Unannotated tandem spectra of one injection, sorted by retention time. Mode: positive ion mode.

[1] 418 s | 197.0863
197.0872;1.00
180.0584;0.03
170.1005;0.03
169.0969;0.11
169.0754;0.01
167.1039;0.02
155.0413;0.01
154.0389;0.04
153.0315;0.03
148.0454;0.02
141.1203;0.05
134.8993;0.01
130.9541;0.02
124.0818;0.02
124.0551;0.01
113.0460;0.03
100.0503;0.01
99.0715;0.02
98.0383;0.03
83.9097;0.02
83.0754;0.01

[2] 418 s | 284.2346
284.2334;1.00
282.2203;0.02
261.8439;0.03
249.8060;0.02
233.0100;0.03
228.8597;0.04
226.9023;0.03
176.0572;0.02
130.0953;0.03
128.0790;0.02
123.0891;0.04
116.0819;0.02
109.0790;0.02
102.0687;0.06
95.0656;0.03
88.0560;0.13
83.0654;0.02

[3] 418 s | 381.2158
381.2169;1.00
378.7099;0.04
366.1443;0.05
355.0621;0.04
339.9651;0.04
331.1514;0.04
321.0395;0.05
320.9926;0.04
303.2344;0.03
293.1314;0.04
255.8166;0.05
194.0749;0.07
181.0532;0.07
153.0446;0.04
143.0880;0.05
139.1146;0.05
130.0352;0.04
127.0810;0.08
115.0604;0.03
114.0642;0.04
109.0779;0.11
95.0643;0.08

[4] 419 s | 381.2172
381.2167;0.63
346.1320;0.08
343.9682;0.09
332.8626;0.07
290.7686;0.05
275.9577;0.06
239.1850;0.15
227.0598;0.11
219.0762;0.11
186.8932;0.09
183.0254;0.07
181.0486;0.10
138.0987;0.08
127.0826;0.17
118.0631;0.06
110.0770;0.06
109.0775;1.00
107.0622;0.10
86.0779;0.06
84.0639;0.08
84.0256;0.09
83.0670;0.06

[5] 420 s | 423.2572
423.2551;1.00
401.0520;0.06
394.0749;0.06
393.0413;0.06
385.1561;0.10
380.9767;0.05
378.2087;0.07
349.1161;0.05
311.7364;0.05
272.1054;0.04
263.9883;0.06
258.0606;0.05
229.1027;0.07
210.9603;0.06
207.0616;0.06
177.0734;0.04
153.0260;0.07
126.0228;0.05
117.9513;0.05
116.0421;0.08
111.0671;0.10
84.9396;0.08

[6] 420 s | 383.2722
381.2188;0.37
381.1068;0.10
369.1435;0.10
368.1108;0.08
339.0161;0.15
338.2682;0.07
336.9943;0.20
320.9788;0.12
317.0018;0.12
282.9934;0.08
273.1039;0.08
233.0516;0.09
211.0907;0.10
208.9738;0.14
186.9010;0.08
168.8835;0.09
136.0454;0.13
130.0434;0.16
127.0813;0.17
116.9633;0.08
109.0779;1.00
81.0460;0.10

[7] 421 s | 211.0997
211.0979;1.00
199.0556;0.02
194.0751;0.05
185.1295;0.02
184.1228;0.02
184.1057;0.03
183.1114;0.11
179.0299;0.02
173.9383;0.02
165.9431;0.02
156.1008;0.01
156.0379;0.02
154.0347;0.07
138.0952;0.05
136.0909;0.02
125.0553;0.02
114.0643;0.04
99.0388;0.02
98.0392;0.10
86.0779;0.26
85.0447;0.02

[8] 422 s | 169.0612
169.0610;1.00
148.9306;0.07
141.0687;0.10
137.0829;0.09
136.0106;0.11
126.0964;0.12
114.0668;0.09
111.0560;0.12
100.0447;0.11

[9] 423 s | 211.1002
211.0995;1.00
195.0467;0.01
193.0359;0.02
185.1171;0.03
183.1116;0.10
166.0816;0.02
164.9925;0.02
164.0958;0.02
154.0449;0.03
153.0359;0.05
151.0098;0.02
139.0926;0.02
138.0991;0.06
137.0343;0.02
128.1141;0.02
128.0441;0.01
127.0562;0.01
114.0666;0.03
100.0465;0.02
99.0428;0.02
98.0390;0.12
86.0765;0.19

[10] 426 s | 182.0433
182.0452;1.00
171.0066;0.06
165.0633;0.05
164.0309;0.06
158.8793;0.06
156.1208;0.09
155.0820;0.16
153.1024;0.15
140.0239;0.09
132.9317;0.06
111.0611;0.13
98.0776;0.07
97.0567;0.07
95.0254;0.08

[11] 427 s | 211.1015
211.1017;1.00
202.9840;0.02
195.0506;0.02
184.1215;0.01
183.1121;0.09
155.0454;0.01
154.0443;0.04
153.0392;0.03
151.0437;0.01
140.1138;0.01
138.1011;0.07
126.0511;0.02
123.0656;0.01
118.0271;0.01
115.9460;0.01
114.0635;0.03
109.0547;0.01
100.0774;0.01
98.0412;0.04
89.9506;0.01
89.0411;0.02
86.0767;0.17

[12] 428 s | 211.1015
211.1011;1.00
194.0816;0.05
192.0637;0.01
185.0363;0.02
183.1121;0.18
169.0689;0.03
155.1244;0.02
154.0435;0.08
153.0584;0.02
149.0306;0.02
138.1008;0.03
114.0655;0.05
99.0441;0.03
98.0383;0.09
86.0784;0.23
86.0581;0.02

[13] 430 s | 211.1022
211.1025;1.00
185.2026;0.03
184.1126;0.02
183.1169;0.04
183.1019;0.03
169.0556;0.01
167.1223;0.02
167.0463;0.02
155.1215;0.03
154.0424;0.14
148.0628;0.01
138.0988;0.03
138.0480;0.02
137.0439;0.01
127.0595;0.01
114.0684;0.04
113.0820;0.02
98.0406;0.07
87.0813;0.02
86.0780;0.20
84.9392;0.03
84.0382;0.02

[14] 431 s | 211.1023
211.1016;1.00
195.0498;0.01
193.0539;0.02
184.1137;0.02
183.1124;0.08
167.0885;0.02
155.1238;0.02
154.0426;0.06
140.1104;0.02
139.1028;0.01
138.0977;0.05
137.0421;0.02
130.0607;0.03
128.0567;0.03
123.0790;0.02
122.0549;0.02
114.0665;0.10
99.0455;0.02
98.0402;0.05
86.0779;0.18
86.0411;0.01

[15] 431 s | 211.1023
211.1019;1.00
195.0211;0.02
194.0821;0.03
185.1148;0.01
184.1155;0.01
183.1118;0.08
169.0657;0.01
169.0448;0.03
168.0921;0.01
155.0414;0.01
154.0418;0.10
141.1181;0.01
140.1145;0.01
138.0988;0.01
127.0595;0.03
114.9740;0.02
109.0796;0.01
100.0558;0.02
98.0406;0.08
91.0342;0.02
87.0886;0.02
86.0780;0.09

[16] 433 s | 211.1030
211.1040;1.00
183.1157;0.05
167.1189;0.02
166.9386;0.01
165.1033;0.02
158.0014;0.02
155.1308;0.02
155.0438;0.02
154.0446;0.07
153.0241;0.02
138.0903;0.03
137.0419;0.02
115.0725;0.02
114.0682;0.03
99.0438;0.02
98.0798;0.01
98.0273;0.06
86.0787;0.29

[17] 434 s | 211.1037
211.1037;1.00
194.0803;0.01
183.1171;0.04
176.9859;0.01
167.0938;0.01
166.0890;0.02
158.0061;0.01
155.0383;0.01
154.0387;0.02
138.0999;0.03
121.0492;0.01
114.0651;0.02
99.0429;0.02
98.0398;0.06
94.0110;0.01
86.0801;0.15
83.0697;0.01

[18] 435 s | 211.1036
211.1042;1.00
197.8449;0.02
195.0540;0.02
185.1393;0.02
183.1188;0.02
170.0611;0.01
165.1042;0.02
154.1136;0.01
154.0430;0.06
139.0940;0.01
138.0982;0.03
114.0672;0.04
98.0402;0.13
87.0754;0.02
86.0789;0.12

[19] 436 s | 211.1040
211.1040;1.00
192.0970;0.03
183.1157;0.06
155.1229;0.06
154.0415;0.05
153.0343;0.02
139.1053;0.03
138.1057;0.05
137.0476;0.02
127.0622;0.02
123.0537;0.01
98.0410;0.12
96.0621;0.02
86.0784;0.17

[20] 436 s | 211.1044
211.1045;1.00
188.0382;0.01
184.1390;0.01
183.1136;0.06
172.9457;0.01
155.1257;0.05
154.0419;0.06
153.0368;0.02
139.1045;0.01
138.1001;0.04
137.0670;0.02
114.0700;0.04
108.0588;0.01
99.0426;0.03
98.0405;0.02
86.0796;0.11

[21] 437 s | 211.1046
211.1046;1.00
209.0913;0.02
193.0693;0.02
183.1175;0.07
173.0984;0.02
167.0734;0.02
155.0434;0.07
154.0449;0.08
153.1156;0.02
139.1041;0.02
138.1075;0.04
138.0864;0.03
114.0678;0.08
109.0497;0.03
98.0421;0.13
86.0798;0.09
80.0434;0.03

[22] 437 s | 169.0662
169.0650;1.00
167.0851;0.12
150.0823;0.08
150.0255;0.11
141.9240;0.05
141.0724;0.07
124.0773;0.10
114.0868;0.12
97.0599;0.12
86.0795;0.14

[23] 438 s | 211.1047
211.1055;1.00
185.0058;0.03
184.1142;0.03
183.1223;0.04
183.1046;0.02
172.9745;0.02
165.1045;0.02
154.0476;0.02
153.0573;0.03
145.0159;0.02
138.1039;0.05
136.0475;0.01
114.0724;0.05
112.9903;0.02
100.0579;0.02
98.0384;0.03
86.0809;0.10
84.0702;0.02
76.0243;0.02

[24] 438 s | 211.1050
211.1053;1.00
185.1293;0.03
183.1158;0.13
171.0813;0.02
155.1241;0.07
155.0527;0.04
154.0455;0.09
153.0336;0.04
152.1066;0.02
152.0445;0.03
151.0642;0.02
139.1035;0.02
138.1000;0.01
123.0581;0.02
115.0805;0.03
114.0659;0.05
105.0488;0.03
98.0407;0.06
86.0801;0.21

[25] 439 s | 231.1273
212.0963;0.07
186.1345;0.10
185.1299;0.12
126.0716;0.10
86.0800;1.00

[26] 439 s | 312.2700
312.2675;1.00
310.2465;0.06
270.2297;0.21
249.9593;0.09
247.0583;0.06
240.2203;0.06
237.0774;0.05
217.8798;0.07
188.0504;0.07
184.0687;0.10
176.1172;0.09
156.0470;0.04
155.9748;0.08
149.1027;0.07
148.0610;0.10
147.0854;0.05
123.0202;0.06
110.0186;0.06
105.0460;0.08
88.0587;0.10
82.9285;0.06
75.0055;0.06

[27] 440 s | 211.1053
211.1063;1.00
209.0839;0.02
183.1171;0.07
183.0766;0.02
167.1098;0.02
166.0911;0.01
158.0074;0.02
155.1257;0.01
154.0444;0.05
147.0620;0.02
138.1008;0.05
114.0723;0.02
111.0550;0.02
110.0421;0.02
98.0401;0.16
97.0440;0.03
87.0832;0.02
86.0813;0.11

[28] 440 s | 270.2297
270.2333;1.00
248.0819;0.09
173.9323;0.05
124.0957;0.08
106.0632;0.05
85.0452;0.07

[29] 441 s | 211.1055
211.1057;1.00
194.0820;0.05
184.1226;0.02
183.1135;0.06
181.0681;0.04
156.1232;0.02
155.1195;0.02
154.0454;0.04
153.0328;0.04
138.1020;0.08
126.0732;0.03
125.0481;0.02
115.0306;0.03
114.0682;0.02
110.0374;0.02
98.0401;0.12
87.0811;0.02
86.0818;0.07

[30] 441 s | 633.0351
633.0375;1.00
447.0542;0.01
431.0101;0.01
374.0322;0.02
373.0264;0.06
372.0428;0.03
371.0203;0.01
357.0041;0.08
356.0112;0.02
355.0001;0.03
300.9976;0.02
300.0043;0.02
299.0143;0.02
284.9583;0.03
283.9837;0.02
283.0047;0.02
268.9381;0.02
226.0021;0.02
225.0221;0.04
224.0259;0.01
223.0206;0.04
206.9948;0.02

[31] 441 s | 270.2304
270.2303;1.00
268.2515;0.03
267.8658;0.04
252.2221;0.05
243.2069;0.04
225.0672;0.06
211.0981;0.06
152.9637;0.05
126.1024;0.05
94.0215;0.05
84.0632;0.03

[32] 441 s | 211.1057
211.1051;1.00
209.0801;0.03
195.0836;0.03
192.1031;0.02
185.1220;0.02
183.1206;0.03
183.1062;0.02
155.1249;0.02
155.0514;0.02
154.0416;0.10
138.1037;0.07
127.0591;0.04
125.0473;0.02
114.0738;0.04
113.0476;0.02
99.0445;0.02
98.0430;0.05
96.0639;0.02
86.0785;0.15
86.0440;0.02
85.0870;0.02
83.0666;0.03

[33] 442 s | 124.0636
124.0636;1.00
115.9394;0.09
108.0226;0.09
93.9388;0.08
79.0270;0.12
78.0185;0.11
75.9300;0.04

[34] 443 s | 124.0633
124.0639;1.00
115.9505;0.05
84.0267;0.06
79.0399;0.05

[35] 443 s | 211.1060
211.1055;1.00
198.0425;0.02
183.1140;0.14
170.1590;0.01
169.0500;0.02
154.0461;0.06
140.0609;0.01
138.1015;0.08
132.0418;0.01
114.0692;0.05
111.0674;0.02
110.0287;0.02
98.0412;0.02
86.0804;0.15

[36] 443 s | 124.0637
124.0638;1.00
115.9394;0.03
83.0417;0.04

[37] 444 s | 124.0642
124.0628;1.00
124.0134;0.05
123.9219;0.09
123.0696;0.17
123.0240;0.09

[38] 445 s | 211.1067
211.1068;1.00
195.0509;0.01
185.1318;0.02
183.1156;0.05
168.1148;0.01
167.1210;0.02
155.1268;0.03
154.0950;0.02
154.0387;0.03
145.0141;0.02
138.1014;0.03
125.0653;0.02
114.0707;0.03
110.0509;0.01
98.0409;0.07
87.0835;0.02
86.0808;0.10
86.0630;0.02
85.9109;0.01

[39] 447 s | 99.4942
97.9896;0.12
96.9923;1.00
87.9868;0.25
87.9008;0.14

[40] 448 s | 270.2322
270.2323;1.00
225.0779;0.06
211.1059;0.14
197.1827;0.12
184.0677;0.13
183.1156;0.08
148.0622;0.11
133.0432;0.10

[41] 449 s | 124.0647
124.0638;1.00
115.9484;0.12
107.0417;0.11

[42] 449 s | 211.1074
211.1073;1.00
183.1140;0.04
168.1298;0.02
167.0256;0.01
155.1384;0.01
154.0446;0.06
153.0269;0.01
138.1004;0.03
129.0277;0.02
115.0717;0.01
114.0614;0.02
112.0071;0.01
105.0542;0.03
99.0481;0.01
98.0416;0.07
86.0804;0.17
84.0659;0.02

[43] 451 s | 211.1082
211.1071;1.00
187.0429;0.02
183.1401;0.03
183.1105;0.04
167.0133;0.02
166.0960;0.02
164.0649;0.02
155.9628;0.03
155.0441;0.02
154.0440;0.05
153.0645;0.03
150.1058;0.02
138.1022;0.02
126.0202;0.02
99.0491;0.02
98.0412;0.11
96.0624;0.02
87.0857;0.02
86.0810;0.10
80.0357;0.02

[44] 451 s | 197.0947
197.0945;1.00
172.9505;0.02
172.9120;0.01
169.1065;0.12
157.0710;0.02
155.0479;0.01
154.0494;0.03
153.0701;0.02
153.0394;0.02
130.0274;0.01
125.0922;0.01
124.0881;0.03
112.0647;0.01
98.0404;0.02
86.0780;0.02
83.0699;0.01

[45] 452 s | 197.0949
197.0945;1.00
173.0479;0.02
171.9397;0.02
170.1075;0.03
169.1280;0.03
169.1055;0.14
154.0472;0.06
152.9285;0.02
127.0657;0.01
125.0921;0.02
124.0915;0.02
124.0734;0.02
113.0519;0.01
100.0492;0.02
98.0461;0.09
86.0790;0.03

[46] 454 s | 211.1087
211.1087;1.00
194.0814;0.04
184.1236;0.03
183.1150;0.10
182.0970;0.05
155.1301;0.05
154.0464;0.08
151.0460;0.03
150.0626;0.03
140.0236;0.03
136.0526;0.02
130.9088;0.03
125.0529;0.02
114.0731;0.03
100.0540;0.03
98.0432;0.14
86.0818;0.19

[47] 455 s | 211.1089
211.1100;1.00
195.0862;0.03
183.1205;0.11
166.0890;0.03
154.0463;0.14
140.1224;0.02
136.0439;0.02
127.0654;0.06
126.1058;0.03
115.0732;0.03
114.0689;0.04
102.9314;0.03
98.0445;0.09
94.0494;0.03
86.0812;0.22
80.0344;0.03

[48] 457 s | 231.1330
231.1328;0.27
220.9639;0.03
213.0479;0.03
212.1018;0.02
209.9512;0.03
185.1323;0.02
184.1014;0.02
118.0639;0.04
116.9517;0.03
87.0853;0.11
86.0814;1.00
86.0592;0.03

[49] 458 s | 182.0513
182.0522;1.00
171.9569;0.06
164.0401;0.30
163.0424;0.10
156.0462;0.08
155.0897;0.06
153.1169;0.24
152.0715;0.06
149.0193;0.07
147.0372;0.08
141.9300;0.06
136.0501;0.04
121.0678;0.08
115.9387;0.06
112.0668;0.06
97.0584;0.13

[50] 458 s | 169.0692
169.0679;1.00
140.1053;0.12
126.0871;0.08
125.0914;0.14
123.0709;0.10
121.0650;0.10
113.0884;0.14
111.0518;0.14
98.0433;0.21
96.0625;0.14

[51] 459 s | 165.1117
165.1112;1.00
150.9498;0.07
149.0299;0.13
147.0673;0.12
139.1046;0.08
135.0564;0.08
124.0673;0.05
121.0670;0.21
120.0600;0.88
107.0295;0.09
103.0367;0.08
95.0462;0.07
79.0453;0.07

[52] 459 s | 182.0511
182.0513;1.00
179.9731;0.04
165.9901;0.07
155.0897;0.06
153.1135;0.21
152.0678;0.05
142.0503;0.03
140.9465;0.06
140.0339;0.04
140.0064;0.06
139.0670;0.04
138.0858;0.05
138.0525;0.08
135.9072;0.04
134.0705;0.05
127.1032;0.04
123.0729;0.11
103.9286;0.06
86.0833;0.08
85.0603;0.10

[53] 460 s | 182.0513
182.0527;1.00
165.0168;0.07
164.0445;0.20
163.0401;0.11
157.9460;0.08
156.0395;0.08
154.0473;0.08
153.1083;0.06
143.9424;0.09
140.0477;0.31
137.0883;0.09
135.9461;0.05
127.0983;0.09
121.0596;0.08
116.9457;0.06
112.0957;0.08
110.0529;0.10
82.0098;0.10

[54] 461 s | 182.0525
182.0549;1.00
165.9644;0.09
165.0846;0.08
165.0508;0.09
164.0457;0.31
157.0549;0.06
153.0786;0.09
142.0480;0.16
141.0472;0.04
139.9017;0.11
138.0445;0.09
125.0514;0.16
117.0363;0.12
116.9497;0.07
115.9468;0.08
110.0469;0.17
99.0415;0.13

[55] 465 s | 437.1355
433.6665;0.04
405.7369;0.04
316.0940;0.04
307.0658;0.04
280.0736;0.03
267.0331;0.03
218.8969;0.04
207.0816;0.14
204.0797;0.04
203.0723;1.00
203.0387;0.04
201.0355;0.04
185.0663;0.04
180.9528;0.04
143.0925;0.03
138.1073;0.05
137.0476;0.04
136.0502;0.06
118.9282;0.04
117.0423;0.03
116.0602;0.05
86.0823;0.04

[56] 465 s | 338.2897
338.2902;1.00
322.2664;0.07
321.2641;0.18
303.2577;0.12
251.1939;0.04
212.1657;0.03
195.1437;0.03
184.1383;0.04
163.1215;0.03
153.1019;0.04
149.1101;0.04
142.1009;0.05
128.0821;0.05
114.0713;0.07
111.0989;0.09
109.0835;0.05
97.0844;0.08
97.0540;0.06
95.0709;0.06
85.0865;0.03
83.0729;0.04
81.0539;0.05

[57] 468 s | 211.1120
211.1121;1.00
198.8165;0.03
195.0630;0.02
194.1207;0.02
194.0879;0.02
183.1221;0.15
168.1064;0.03
167.1316;0.02
158.9572;0.03
156.0499;0.02
154.0519;0.08
140.0290;0.03
138.1135;0.03
135.0944;0.03
114.0729;0.02
99.0523;0.02
98.0446;0.10
86.0822;0.27
84.0693;0.02

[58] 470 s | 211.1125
211.1130;1.00
194.0903;0.02
184.1235;0.02
183.1247;0.03
175.0950;0.02
168.1064;0.03
167.0373;0.02
166.0978;0.02
157.1871;0.02
155.1278;0.06
154.0520;0.05
153.0388;0.02
138.1034;0.02
137.0741;0.03
98.0423;0.14
86.0832;0.19
84.0682;0.02

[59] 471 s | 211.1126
211.1132;1.00
195.0682;0.01
183.1214;0.10
183.0875;0.02
167.0990;0.02
167.0337;0.01
166.0970;0.01
154.0534;0.05
141.0591;0.01
139.1125;0.02
138.1078;0.04
135.0716;0.02
124.0740;0.01
123.0676;0.01
114.0741;0.01
99.0751;0.01
98.0443;0.09
86.0772;0.03

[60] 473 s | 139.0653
139.0665;1.00
121.0583;0.06
116.9535;0.08
109.0596;0.10
81.0565;0.09

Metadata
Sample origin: Escherichia coli
MS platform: maXis 4G
Material: culture supernatant
Medium: tryptic soy broth
Extract: solid-phase extraction, methanol eluate
Dataset: AMG Bloom Attack
Keywords: bacteria, cultures, bloom
